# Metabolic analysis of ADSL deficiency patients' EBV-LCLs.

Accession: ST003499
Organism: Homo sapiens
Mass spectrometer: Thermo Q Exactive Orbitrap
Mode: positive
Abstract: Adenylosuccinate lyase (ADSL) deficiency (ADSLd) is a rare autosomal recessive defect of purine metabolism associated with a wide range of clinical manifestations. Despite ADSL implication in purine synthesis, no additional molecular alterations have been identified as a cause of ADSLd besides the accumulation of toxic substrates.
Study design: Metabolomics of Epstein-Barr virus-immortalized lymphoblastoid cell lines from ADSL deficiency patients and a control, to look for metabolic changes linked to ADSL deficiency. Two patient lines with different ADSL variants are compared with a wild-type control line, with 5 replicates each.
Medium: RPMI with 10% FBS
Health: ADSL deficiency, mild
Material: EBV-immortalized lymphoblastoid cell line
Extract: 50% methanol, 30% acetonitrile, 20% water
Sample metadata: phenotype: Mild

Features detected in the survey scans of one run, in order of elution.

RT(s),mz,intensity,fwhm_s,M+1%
670,98.984,9.2e5,14,-
670,399.132,3.2e5,6,-
670,531.136,3.1e5,11,-
672,495.121,7.2e5,14,-
672,449.088,6.9e5,9,-
672,102.091,5.2e5,9,-
672,311.599,5.1e5,8,-
672,433.117,4.6e5,8,-
672,411.103,3.3e5,8,-
672,403.132,2.7e5,10,-
672,119.118,2.2e5,10,-
672,330.561,1.0e5,8,-
673,222.029,8.2e5,14,-
673,140.011,5.0e5,23,-
673,325.610,4.2e5,6,-
673,397.156,2.3e5,11,-
673,94.065,2.1e5,10,-
673,190.098,2.1e5,121,-
673,123.092,1.1e5,28,-
673,166.101,7.2e4,19,-
674,656.253,6.1e5,15,24
674,184.118,4.1e5,10,-
674,127.050,3.2e5,5,-
674,100.112,3.1e5,198,-
674,393.286,2.5e5,9,-
674,281.057,2.3e5,6,-
674,212.064,1.8e5,4,-
674,247.082,1.2e5,18,-
675,228.037,8.3e5,20,-
675,268.030,3.7e5,19,-
675,184.146,3.0e5,8,-
675,257.149,2.2e5,278,-
675,134.081,1.8e5,10,-
675,184.133,1.6e5,18,-
675,302.005,8.3e4,9,-
677,102.074,4.7e5,90,-
677,427.154,3.1e5,13,-
677,186.124,1.6e5,89,-
677,186.113,1.6e5,10,-
677,208.108,1.6e5,30,-
678,204.087,4.0e5,15,-
678,184.002,2.9e5,11,-
678,339.621,2.8e5,13,-
678,334.001,2.3e5,15,-
678,217.069,1.3e5,9,-
679,576.193,4.4e5,8,-
679,365.105,3.3e5,9,-
679,461.139,2.3e5,13,-
679,212.127,2.0e5,24,-
679,248.170,1.6e5,11,-
679,212.109,1.6e5,38,-
679,186.053,1.6e5,8,-
679,208.127,1.2e5,10,-
679,212.179,1.1e5,8,-
681,192.032,8.7e5,11,-
681,129.102,7.6e5,86,-
681,86.060,6.9e5,147,-
681,84.064,2.9e5,39,-
681,130.159,2.1e5,121,-
681,336.140,2.0e5,10,-
681,360.150,1.7e5,11,-
681,232.040,1.6e5,10,-
681,106.086,1.6e5,137,-
681,86.096,1.5e5,15,-
681,343.122,1.2e5,8,-
681,286.201,1.1e5,24,-
681,130.123,1.0e5,23,-
682,184.046,4.5e5,6,-
682,146.027,2.6e5,9,-
682,249.134,1.9e5,123,-
682,103.087,1.3e5,61,-
682,126.137,1.1e5,37,-
682,244.118,9.6e4,20,-
682,95.024,7.3e4,11,-
683,245.150,1.8e5,75,-
683,212.061,1.6e5,8,-
683,256.059,1.2e5,21,-
683,131.082,1.2e5,305,-
683,333.169,1.1e5,15,-
683,250.988,1.0e5,4,-
683,246.133,8.8e4,10,-
684,438.379,2.2e5,76,-
684,146.092,1.8e5,63,-
684,252.049,1.8e5,37,-
684,205.118,1.3e5,21,-
684,452.394,1.2e5,129,-
684,271.166,1.1e5,9,-
684,610.183,1.1e5,19,-
684,352.055,8.6e4,16,-
684,148.080,8.1e4,15,-
684,112.120,7.5e4,10,-
686,231.098,7.4e5,11,-
686,526.431,1.1e5,111,-
686,241.144,7.6e4,10,-
686,401.248,7.2e4,10,-
687,74.096,6.6e5,230,-
687,157.097,2.4e5,288,-
687,144.085,2.0e5,141,-
687,158.173,9.9e4,62,-
687,136.950,8.8e4,11,-
687,133.061,7.8e4,16,-
687,173.117,7.4e4,11,-
688,276.119,6.1e5,9,-
688,234.918,3.5e5,19,-
688,313.176,2.2e5,301,-
688,162.929,9.1e4,19,-
688,150.091,7.1e4,10,-
689,114.091,9.2e5,11,-
689,255.064,1.9e5,9,-
689,184.980,1.5e5,10,-
689,203.956,1.3e5,19,-
689,496.421,9.4e4,70,-
689,290.161,8.9e4,62,-
689,198.186,8.4e4,19,-
689,262.144,8.2e4,9,-
691,489.115,6.9e5,10,16
691,309.138,1.7e5,20,-
691,162.113,1.1e5,162,-
691,224.972,9.7e4,9,-
691,206.140,8.9e4,65,-
691,242.138,7.9e4,20,-
691,112.039,7.1e4,16,-
692,88.076,8.6e5,19,-
692,105.042,3.2e5,63,-
692,325.043,2.4e5,11,-
692,148.087,1.5e5,129,-
692,184.100,1.3e5,4,-
692,272.150,1.3e5,89,-
692,242.158,1.1e5,68,-
692,212.078,9.1e4,18,-
692,372.186,8.3e4,70,-
692,288.253,8.2e4,27,-
692,128.082,8.0e4,41,-
692,84.044,7.4e4,29,-
692,210.113,7.3e4,14,-
693,468.389,1.3e5,73,-
693,196.097,8.9e4,11,-
693,308.886,8.2e4,10,-
694,560.079,1.8e5,10,-
694,139.050,1.7e5,10,-
694,186.944,9.4e4,11,-
694,215.023,9.0e4,63,-
694,182.118,8.8e4,13,-
694,296.918,8.4e4,18,-
694,354.285,7.6e4,56,-
694,190.957,7.5e4,6,-
696,274.910,1.5e5,18,-
696,318.900,1.1e5,13,-
696,164.930,9.4e4,18,-
696,237.076,8.1e4,15,-
697,234.065,1.5e5,30,-
697,301.071,1.4e5,11,-
697,304.300,1.3e5,46,-
697,262.103,9.3e4,5,-
697,136.097,8.3e4,10,-
697,191.066,7.1e4,8,-
698,212.182,7.4e4,10,-
699,203.053,8.2e5,11,-
699,193.095,8.0e5,15,-
699,275.104,7.1e5,39,-
699,137.984,1.9e5,46,-
699,140.068,1.5e5,18,-
699,169.058,9.9e4,34,-
699,380.337,9.5e4,173,-
699,425.044,8.3e4,16,-
699,87.044,7.3e4,16,-
701,244.079,5.8e5,14,-
701,302.064,1.0e5,9,-
701,212.012,9.5e4,14,-
701,284.053,9.3e4,6,-
701,96.044,9.0e4,14,-
702,138.055,7.6e5,13,10
702,422.036,7.3e5,9,-
702,405.200,3.7e5,49,28
702,408.368,1.1e5,153,-
702,300.037,8.2e4,11,-
703,652.053,5.9e5,11,18
703,674.035,3.6e5,11,-
703,405.009,3.2e5,10,-
703,144.066,2.6e5,15,-
703,236.081,1.7e5,38,-
703,298.097,1.3e5,28,-
703,234.025,1.0e5,9,-
703,276.107,8.7e4,21,-
703,117.102,7.2e4,20,-
705,168.066,1.7e5,15,-
705,335.158,1.2e5,38,-
705,269.111,1.0e5,34,-
705,209.069,1.0e5,17,-
705,250.093,1.0e5,9,-
705,220.182,8.4e4,63,-
706,183.110,4.5e5,11,-
706,114.066,1.5e5,36,-
706,234.089,1.2e5,8,-
706,247.129,1.2e5,102,-
706,225.148,8.0e4,6,-
706,696.015,7.8e4,8,-
707,132.077,3.5e5,17,-
707,161.129,2.5e5,17,-
707,112.051,1.9e5,39,-
